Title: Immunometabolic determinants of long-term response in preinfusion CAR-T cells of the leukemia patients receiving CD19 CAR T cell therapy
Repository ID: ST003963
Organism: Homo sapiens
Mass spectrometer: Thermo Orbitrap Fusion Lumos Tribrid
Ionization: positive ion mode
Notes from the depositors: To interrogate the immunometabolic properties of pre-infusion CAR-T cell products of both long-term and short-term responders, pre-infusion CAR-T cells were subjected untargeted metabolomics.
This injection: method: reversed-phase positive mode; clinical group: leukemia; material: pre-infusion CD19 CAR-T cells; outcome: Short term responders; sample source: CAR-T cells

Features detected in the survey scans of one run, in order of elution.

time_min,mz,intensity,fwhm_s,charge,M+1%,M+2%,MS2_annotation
0.04,158.9613,7.2e6,6,1,3,1,
0.04,158.0028,2.0e6,8,1,6,-,
0.05,139.9821,1.8e6,16,-,-,-,
0.17,118.0862,1.7e6,11,1,8,-,
0.23,124.0523,1.9e6,5,-,-,-,
0.29,143.0815,1.8e6,49,1,9,-,C6H11N2O2+
0.35,124.0523,2.1e6,6,-,-,-,
0.38,136.0617,7.8e6,23,-,-,-,
0.38,131.1178,2.6e6,47,-,-,-,
0.44,136.0617,7.2e6,26,-,-,-,
0.58,124.0523,2.3e6,13,-,-,-,
0.60,159.1128,1.8e6,48,-,-,-,
0.61,118.0862,1.8e6,12,-,-,-,
0.65,371.1013,5.3e7,51,1,35,19,
0.69,268.2456,2.2e6,51,-,-,-,
0.70,123.0553,2.2e6,42,-,-,-,
0.71,124.0523,2.4e6,16,-,-,-,
0.72,118.0862,1.8e6,10,-,-,-,
0.75,130.0167,2.0e6,2,-,-,-,
0.76,125.9862,2.8e6,2,-,-,-,
0.77,111.0094,2.0e6,3,-,-,-,
0.77,146.1652,1.8e6,6,1,8,-,spermidine; C7H19N3 [M+H]+
0.81,151.0353,7.8e6,6,1,3,16,
0.81,129.0200,5.1e6,6,-,-,-,
0.81,111.0095,2.7e6,5,1,7,4,
0.81,216.9506,2.1e6,6,1,14,14,
0.81,218.9837,2.0e6,6,1,25,27,
0.81,146.0299,1.9e6,6,1,15,16,
0.82,128.0193,3.9e7,7,1,3,16,
0.82,110.0087,2.0e7,6,1,3,16,
0.82,105.0033,7.4e6,6,-,-,-,
0.82,125.9863,5.7e6,6,1,4,-,
0.82,132.9981,4.7e6,5,1,14,16,
0.82,143.9969,2.3e6,7,-,-,-,
0.82,200.9730,2.1e6,6,-,-,-,
0.82,102.9703,2.3e6,6,-,-,-,
0.86,204.9569,3.8e6,3,-,-,-,
0.86,220.9346,2.6e6,3,-,-,-,
0.87,272.9445,7.4e6,3,1,14,13,
0.87,408.9195,5.7e6,3,1,16,15,
0.87,288.9220,5.3e6,3,-,-,-,
0.87,340.9320,4.3e6,3,1,18,15,
0.87,476.9069,4.3e6,3,1,20,15,
0.87,544.8945,4.1e6,4,1,22,15,
0.87,612.8818,4.1e6,4,1,23,20,
0.87,680.8692,4.0e6,3,1,26,19,
0.87,424.8968,3.6e6,3,-,-,-,
0.87,748.8568,3.5e6,3,1,34,20,
0.87,492.8843,2.7e6,3,-,-,-,
0.87,356.9093,2.3e6,3,-,-,-,
0.87,560.8716,2.3e6,4,-,-,-,
0.87,696.8465,2.2e6,3,-,-,-,
0.87,628.8589,2.1e6,3,-,-,-,
0.88,884.8313,3.4e6,3,1,36,-,
0.88,816.8441,3.3e6,3,1,40,24,
0.88,952.8187,2.6e6,4,1,27,17,
0.88,764.8337,2.2e6,3,-,-,-,
0.88,832.8216,2.0e6,3,-,-,-,
0.88,861.8346,1.9e6,3,1,44,-,
0.88,827.8416,1.8e6,3,-,-,-,
0.88,759.8539,1.8e6,3,-,-,-,
0.88,657.8730,1.6e6,3,1,45,-,
0.88,725.8604,1.6e6,4,1,51,-,
0.88,793.8476,1.6e6,3,1,54,-,
0.89,691.8669,1.9e6,3,-,-,-,
0.89,733.8485,1.9e6,3,-,-,-,
0.89,178.2829,1.8e6,3,-,-,-,
0.89,929.8223,1.8e6,3,1,44,-,
0.89,997.8101,1.6e6,3,-,-,-,
0.89,1065.7970,1.6e6,3,-,-,-,
0.91,974.8130,3.9e7,3,1,15,4,
0.91,1042.8004,2.4e7,3,1,15,-,
0.91,872.8323,1.9e7,3,1,14,-,
0.91,1110.7874,1.6e7,3,1,20,-,
0.91,940.8194,1.6e7,3,1,16,-,
0.91,1008.8065,1.3e7,3,-,-,-,
0.91,1076.7931,1.0e7,3,1,15,-,
0.91,1178.7743,9.5e6,3,1,24,-,
0.91,880.8199,8.7e6,3,1,23,-,
0.91,1144.7806,7.4e6,3,-,-,-,
0.91,914.8127,7.3e6,3,-,-,-,
0.91,948.8074,7.1e6,3,-,-,-,
0.91,1246.7620,6.5e6,3,-,-,-,
0.91,1212.7668,5.8e6,3,-,-,-,
0.91,1016.7940,5.8e6,3,-,-,-,
0.91,703.3658,5.7e6,3,-,-,-,
0.91,1314.7489,5.3e6,3,1,24,-,
0.91,982.8000,5.3e6,3,-,-,-,
0.91,907.3276,5.0e6,3,2,165,-,
0.91,1009.3084,5.0e6,3,-,-,-,
0.91,873.3340,5.0e6,3,-,-,-,
0.91,1280.7543,4.9e6,3,-,-,-,
0.91,669.3720,4.8e6,3,2,48,-,
0.91,975.3152,4.8e6,3,2,120,-,
0.91,990.7871,4.6e6,3,-,-,-,
0.91,1084.7809,4.1e6,3,1,28,-,
0.91,1043.3020,4.1e6,3,2,89,-,
0.91,635.3784,3.9e6,3,-,-,-,
0.91,1077.2953,3.6e6,3,-,-,-,
0.91,1111.2890,3.5e6,3,2,89,-,
0.91,1118.7741,3.3e6,3,1,34,-,
0.91,1152.7679,3.2e6,3,1,25,-,
0.91,1186.7608,3.1e6,2,-,-,-,
0.91,1382.7361,3.0e6,3,-,-,-,
0.91,601.3845,2.9e6,3,-,-,-,
0.91,1179.2762,2.9e6,3,2,79,-,
0.91,1145.2821,2.9e6,3,-,-,-,
0.91,779.3400,2.9e6,2,-,-,-,
0.91,1020.1383,2.8e6,3,-,-,-,
0.91,1220.7562,2.8e6,3,-,-,-,
0.91,1254.7485,2.7e6,3,-,-,-,
0.91,997.4753,2.5e6,3,-,-,-,
0.91,1213.2698,2.4e6,3,-,-,-,
0.91,813.3337,2.3e6,3,2,86,-,
0.91,915.3147,2.3e6,3,-,-,-,
0.91,1247.2633,2.3e6,3,-,-,-,
0.91,1281.2570,2.2e6,3,-,-,-,
0.91,1138.7738,2.1e6,2,-,-,-,
0.91,1126.7618,2.0e6,2,-,-,-,
0.91,983.3020,2.0e6,3,-,-,-,
0.91,952.1504,1.9e6,3,-,-,-,
0.91,1322.7347,1.9e6,2,-,-,-,
0.91,1048.1245,1.8e6,3,-,-,-,
0.91,643.3656,1.8e6,3,-,-,-,
0.91,1085.2832,1.8e6,2,-,-,-,
0.91,888.8061,1.7e6,3,-,-,-,
0.92,226.9516,2.6e8,5,1,3,1,
0.92,430.9139,1.2e8,4,1,7,3,
0.92,702.8639,1.0e8,3,1,11,3,
0.92,770.8511,8.9e7,3,1,12,4,
0.92,838.8382,8.6e7,3,1,14,5,
0.92,634.8764,8.0e7,3,1,10,3,
0.92,566.8889,7.8e7,3,1,10,3,
0.92,498.9015,7.3e7,4,1,8,3,
0.92,362.9265,7.1e7,4,1,6,2,
0.92,906.8258,6.0e7,3,1,14,5,
0.92,158.9640,4.1e7,5,-,-,-,
0.92,668.8704,2.5e7,3,1,9,-,
0.92,736.8577,2.4e7,3,1,11,-,
0.92,242.9255,2.1e7,5,-,-,-,
0.92,804.8450,2.1e7,3,1,11,-,
0.92,393.0834,1.9e7,7,-,-,-,
0.92,294.9391,1.7e7,4,-,-,-,
0.92,600.8829,1.6e7,3,-,-,-,
0.92,446.8879,1.6e7,4,1,5,-,
0.92,744.8455,1.2e7,3,1,17,-,
0.92,710.8509,1.2e7,3,1,19,-,
0.92,676.8576,1.2e7,3,1,15,-,
0.92,812.8323,1.1e7,3,1,18,-,
0.92,778.8382,1.0e7,3,-,-,-,
0.92,846.8255,9.8e6,2,1,22,-,
0.92,786.8253,9.8e6,3,1,13,-,
0.92,718.8379,9.7e6,3,1,13,-,
0.92,378.9004,9.5e6,4,-,-,-,
0.92,854.8124,9.4e6,3,-,-,-,
0.92,582.8629,9.0e6,3,-,-,-,
0.92,642.8636,9.0e6,3,-,-,-,
0.92,650.8505,8.8e6,3,-,-,-,
0.92,514.8754,7.7e6,4,-,-,-,
0.92,922.7999,7.4e6,3,1,16,-,
0.92,608.8723,6.8e6,3,-,-,-,
0.92,737.3595,6.7e6,3,-,-,-,
0.92,771.3532,6.7e6,3,-,-,-,
0.92,839.3403,6.1e6,3,-,-,-,
0.92,941.3211,5.8e6,3,-,-,-,
0.92,805.3468,5.7e6,3,-,-,-,
0.92,1050.7871,5.2e6,3,-,-,-,
0.92,1058.7743,3.9e6,3,-,-,-,
0.92,711.3530,3.2e6,2,2,72,-,
0.92,745.3468,3.0e6,2,2,71,-,
0.92,881.3210,3.0e6,2,2,66,-,
0.92,310.9131,2.9e6,5,-,-,-,
0.92,752.8315,2.7e6,3,-,-,-,
0.92,847.3274,2.6e6,2,2,81,-,
0.92,684.8441,2.5e6,2,-,-,-,
0.92,677.3590,2.4e6,2,2,73,-,
0.92,820.8196,2.3e6,2,-,-,-,
0.92,574.8760,2.1e6,3,-,-,-,
0.92,174.9380,2.1e6,5,-,-,-,
0.92,616.8567,2.0e6,2,-,-,-,
0.92,540.8891,1.7e6,3,-,-,-,
0.93,467.1020,2.1e6,6,1,40,-,
0.93,901.8123,1.6e6,3,-,-,-,
0.94,594.8369,2.2e7,2,-,-,-,
0.94,322.8869,2.2e7,2,-,-,-,
0.94,300.9050,1.9e7,2,-,-,-,
0.94,556.8600,1.9e7,2,-,-,-,
0.94,692.8349,1.8e7,2,-,-,-,
0.94,760.8221,1.8e7,2,-,-,-,
0.94,526.8493,1.7e7,2,-,-,-,
0.94,624.8474,1.7e7,2,-,-,-,
0.94,232.9175,1.4e7,3,-,-,-,
0.94,436.8799,1.4e7,2,-,-,-,
0.94,504.8675,1.3e7,2,-,-,-,
0.94,254.8994,1.3e7,2,-,-,-,
0.94,458.8619,1.1e7,2,-,-,-,
0.94,896.7968,8.7e6,2,-,-,-,
0.94,368.8924,7.3e6,2,-,-,-,
0.94,390.8745,6.8e6,2,-,-,-,
0.94,964.7842,5.2e6,2,-,-,-,
0.94,186.9120,4.3e6,3,-,-,-,
0.94,374.8583,4.0e6,2,-,-,-,
0.94,178.2852,3.8e6,5,-,-,-,
0.95,164.9299,5.1e7,5,-,-,-,
0.95,420.8852,2.9e7,2,-,-,-,
0.95,352.8976,1.9e7,2,-,-,-,
0.95,488.8725,1.9e7,2,-,-,-,
0.95,494.8386,7.8e6,2,-,-,-,
0.95,306.8709,1.9e6,2,-,-,-,
0.96,216.9227,7.0e7,2,-,-,-,
0.96,261.0880,4.3e7,2,1,8,4,C8H18N2O4S [M+Na]+
0.96,283.0699,3.6e7,2,-,-,-,
0.96,218.9197,2.2e7,2,-,-,-,
0.96,299.0440,8.4e6,2,-,-,-,
0.96,244.8706,6.5e6,2,-,-,-,
0.96,180.9041,5.9e6,5,-,-,-,
0.96,394.0838,5.7e6,7,-,-,-,
0.96,302.8293,4.7e6,2,-,-,-,
0.96,395.0807,4.4e6,7,1,19,-,
0.96,277.0619,4.1e6,2,-,-,-,
0.96,426.8302,3.7e6,3,-,-,-,
0.96,304.8263,3.0e6,2,-,-,-,
0.96,484.7885,2.0e6,2,-,-,-,
0.96,246.8677,1.8e6,2,-,-,-,
0.96,239.1061,1.4e7,3,-,-,-,4-(2-Hydroxyethyl)-1-piperazineethanesulfonic acid; C8H18N2O4S [M+H]+
0.96,203.0525,1.3e7,3,-,-,-,
0.96,206.8938,1.2e7,2,-,-,-,
0.96,208.8909,8.1e6,2,-,-,-,
0.96,264.8525,5.8e6,2,-,-,-,
0.96,266.8496,5.3e6,2,-,-,-,
0.96,382.7668,4.7e6,2,-,-,-,
0.96,175.1189,4.4e6,2,-,-,-,
0.96,324.8082,3.4e6,2,-,-,-,
0.96,224.8857,3.4e6,3,-,-,-,
0.96,206.0552,3.2e6,2,-,-,-,
0.96,341.0285,2.7e6,2,-,-,-,
0.96,322.8113,2.6e6,2,-,-,-,
0.96,480.7468,2.1e6,3,-,-,-,
0.96,222.8678,2.1e6,2,-,-,-,
0.96,238.8626,1.8e6,3,-,-,-,
0.96,364.8294,1.7e6,4,-,-,-,
0.96,398.9871,1.7e6,2,-,-,-,
0.97,256.8208,1.7e7,2,-,-,-,
0.97,142.9481,1.7e7,6,-,-,-,
0.97,254.8238,1.3e7,2,-,-,-,
0.97,222.8887,9.8e6,4,-,-,-,
0.97,432.6937,9.3e6,2,-,-,-,
0.97,280.8473,9.0e6,3,-,-,-,
0.97,372.7380,8.9e6,2,-,-,-,
0.97,430.6966,8.3e6,2,-,-,-,
0.97,258.8178,7.8e6,2,-,-,-,
0.97,398.7615,7.4e6,2,-,-,-,
0.97,314.7796,7.4e6,2,-,-,-,
0.97,374.7350,7.2e6,2,-,-,-,
0.97,456.7202,7.1e6,2,-,-,-,
0.97,490.6525,6.9e6,2,-,-,-,
0.97,338.8058,6.6e6,2,-,-,-,
0.97,488.6553,6.4e6,2,-,-,-,
0.97,340.8029,5.9e6,3,-,-,-,
0.97,396.7644,5.9e6,2,-,-,-,
0.97,282.8443,5.7e6,3,-,-,-,
0.97,514.6789,5.6e6,2,-,-,-,
0.97,370.7410,5.4e6,2,-,-,-,
0.97,572.6375,5.0e6,2,-,-,-,
0.97,434.6907,4.7e6,2,-,-,-,
0.97,454.7232,4.7e6,2,-,-,-,
0.97,516.6758,4.6e6,2,-,-,-,
0.97,632.5933,4.6e6,2,-,-,-,
0.97,198.8622,4.5e6,2,-,-,-,
0.97,316.7765,4.5e6,2,-,-,-,
0.97,458.7173,4.5e6,2,-,-,-,
0.97,312.7825,4.4e6,2,-,-,-,
0.97,574.6346,4.3e6,2,-,-,-,
0.97,196.8651,4.2e6,2,-,-,-,
0.97,428.6996,3.7e6,2,-,-,-,
0.97,400.7586,3.5e6,2,-,-,-,
0.97,512.6819,3.2e6,2,-,-,-,
0.97,388.7120,3.1e6,2,-,-,-,
0.97,376.7321,3.0e6,2,-,-,-,
0.97,630.5963,2.9e6,2,-,-,-,
0.97,634.5901,2.4e6,2,-,-,-,
0.97,472.6941,2.3e6,2,-,-,-,
0.97,570.6405,2.3e6,2,-,-,-,
0.97,576.6316,2.2e6,2,-,-,-,
0.97,272.7948,2.2e6,2,-,-,-,
0.97,518.6730,2.1e6,2,-,-,-,
0.97,414.7355,2.1e6,2,-,-,-,
0.97,356.7770,2.0e6,2,-,-,-,
0.97,598.6613,2.0e6,2,-,-,-,
0.97,296.8213,2.0e6,2,-,-,-,
0.97,169.9857,1.9e6,3,-,-,-,
0.97,260.8149,1.9e6,2,-,-,-,
0.97,138.9063,1.9e6,2,-,-,-,
0.97,530.6528,1.9e6,2,-,-,-,
0.97,460.7144,1.9e6,2,-,-,-,
0.97,354.7799,1.8e6,2,-,-,-,
0.97,270.7977,1.7e6,2,-,-,-,
0.97,200.8592,1.6e6,2,-,-,-,
0.97,482.7438,1.6e6,3,-,-,-,
0.98,342.8475,3.1e6,4,-,-,-,
0.98,400.8061,2.0e6,3,-,-,-,
0.99,284.8889,2.8e6,6,-,-,-,
0.99,320.8657,2.1e6,3,-,-,-,
1.00,104.1070,1.3e7,4,1,6,-,
1.00,404.8477,2.4e6,3,-,-,-,
1.00,130.0498,2.0e6,2,-,-,-,
1.01,262.9069,7.6e6,5,-,-,-,
1.01,382.8656,5.1e6,7,-,-,-,
1.01,502.8247,2.2e6,4,-,-,-,
1.01,123.0553,2.0e6,4,-,-,-,
1.02,622.7834,2.0e6,3,-,-,-,
1.02,170.0423,1.8e6,3,-,-,-,
1.02,131.1178,1.8e6,3,-,-,-,
1.02,192.0244,1.7e6,3,-,-,-,
1.03,205.0682,1.3e7,4,1,7,-,
1.03,148.0605,6.2e6,3,1,5,-,glutamic acid; C5H9NO4 [M+H]+
1.03,642.9999,3.6e6,4,1,15,4,
1.04,381.1003,7.7e7,4,1,14,3,Lactobionic acid; C12H22O12 [M+Na]+
1.04,403.0823,1.2e7,4,1,14,4,
1.04,523.0411,6.2e6,4,1,13,5,
1.04,501.0593,6.1e6,4,1,14,4,
1.04,397.0742,3.7e6,4,1,15,9,
1.04,162.1124,2.5e6,4,1,9,-,C7H16NO3+
1.04,179.0551,2.0e6,4,1,7,-,
1.04,297.1592,1.8e6,3,-,-,-,
1.04,258.1102,1.6e6,4,-,-,-,
1.05,118.0862,1.2e7,3,1,5,-,
1.05,359.1185,1.9e6,4,1,19,-,
1.05,376.1449,1.8e6,3,1,14,-,
1.08,104.1070,2.2e6,4,-,-,-,
1.11,132.0767,3.3e6,3,1,6,-,C4H10N3O2+
1.14,116.0706,2.1e7,3,1,6,-,C5H10NO2+
1.15,124.0523,2.3e6,6,-,-,-,
1.16,427.0951,2.0e6,3,1,16,-,
1.17,242.1153,2.0e6,7,1,9,-,C8H21NO5P+
1.17,131.1178,1.9e6,8,-,-,-,C6H15N2O+
1.19,134.0270,2.2e6,3,-,-,-,Thiazolidine-4-carboxylic acid; C4H7NO2S [M+H]+
1.21,324.0593,1.0e7,3,1,9,2,
1.21,346.0412,4.6e6,3,1,10,-,
1.21,112.0505,1.9e6,4,-,-,-,C4H6N3O+
1.22,365.1056,1.5e8,4,1,14,3,
1.22,381.0793,7.5e6,4,1,13,6,
1.22,485.0643,4.4e6,4,1,14,-,
1.22,423.0643,2.2e6,4,1,14,30,
1.23,360.1504,9.7e6,4,1,14,3,
1.23,127.0390,2.6e6,5,1,8,-,
1.23,325.1131,1.6e6,4,1,15,-,
1.24,189.0871,2.0e6,3,-,-,-,
1.25,118.0862,2.1e6,6,-,-,-,
1.32,560.0788,3.5e6,6,1,19,5,C15H24N5O14P2+
1.36,118.0862,1.6e6,9,-,-,-,
1.44,152.0568,7.6e6,3,1,4,-,guanine; C5H5N5O [M+H]+
1.44,124.0523,2.6e6,16,-,-,-,
1.44,131.1178,2.5e6,65,-,-,-,C6H15N2O+
1.44,123.0553,2.2e6,30,-,-,-,C6H7N2O+
1.44,143.0815,1.6e6,34,1,9,-,C6H11N2O2+
1.45,325.0433,7.8e6,3,1,9,3,
1.45,347.0252,6.2e6,5,1,10,3,
1.50,126.1364,2.7e8,4,1,6,1,
1.50,125.1304,5.2e6,3,-,-,-,
1.50,148.1185,2.8e6,4,-,-,-,
1.50,191.0485,2.0e6,4,-,-,-,C6H11N2O3S+
1.53,118.0862,2.6e6,6,-,-,-,
1.54,370.0525,7.4e6,3,1,12,-,adenosine 5'-monophosphate; C10H14N5O7P [M+Na]+
1.54,695.1334,2.4e6,2,-,-,-,
1.55,348.0705,1.5e8,3,1,10,2,
1.55,136.0617,9.6e6,38,1,5,-,
1.56,364.0654,2.0e7,3,1,10,2,
1.56,192.1595,9.2e6,3,1,9,-,Triisopropanolamine; C9H21NO3 [M+H]+
1.56,349.0545,8.8e6,3,1,11,2,
1.56,204.1230,4.8e6,3,1,10,-,C9H18NO4+
1.56,152.0567,3.5e6,3,1,5,-,
1.56,711.1283,2.5e6,3,-,-,-,
1.56,696.1175,2.4e6,3,-,-,-,
1.57,308.0912,7.9e6,3,1,10,4,
1.57,386.0472,1.8e6,5,1,13,-,
1.58,137.0457,3.3e7,4,1,6,-,
1.58,159.0277,3.9e6,3,1,6,-,
1.58,371.0366,1.7e6,5,-,-,-,
1.61,123.0553,1.3e7,5,1,6,-,C6H7N2O+
1.62,158.9613,1.7e6,9,-,-,-,
1.65,141.9586,2.5e6,90,1,4,-,
1.66,268.2456,2.3e6,84,-,-,-,
1.66,118.0862,1.7e6,4,-,-,-,
1.69,118.0862,1.8e6,6,-,-,-,
1.72,219.0413,2.5e7,6,1,7,2,
1.72,214.0860,9.3e6,6,1,8,2,
1.73,446.0230,1.6e6,5,-,-,-,
1.86,123.0553,5.4e6,6,-,-,-,C6H7N2O+
1.86,118.0862,1.7e6,4,-,-,-,
1.91,349.0545,1.8e6,8,1,13,-,
1.95,308.0912,1.8e6,6,1,10,6,
2.03,123.0553,7.8e6,13,-,-,-,C6H7N2O+
2.04,137.0457,1.2e7,6,1,5,-,
2.06,136.0617,6.7e6,25,-,-,-,
2.10,214.0859,6.7e6,7,1,7,2,
2.11,219.0413,1.5e7,6,1,7,2,
2.14,118.0862,2.2e6,11,-,-,-,
2.18,130.0498,1.7e6,7,-,-,-,
2.22,130.0498,4.0e6,4,1,10,-,
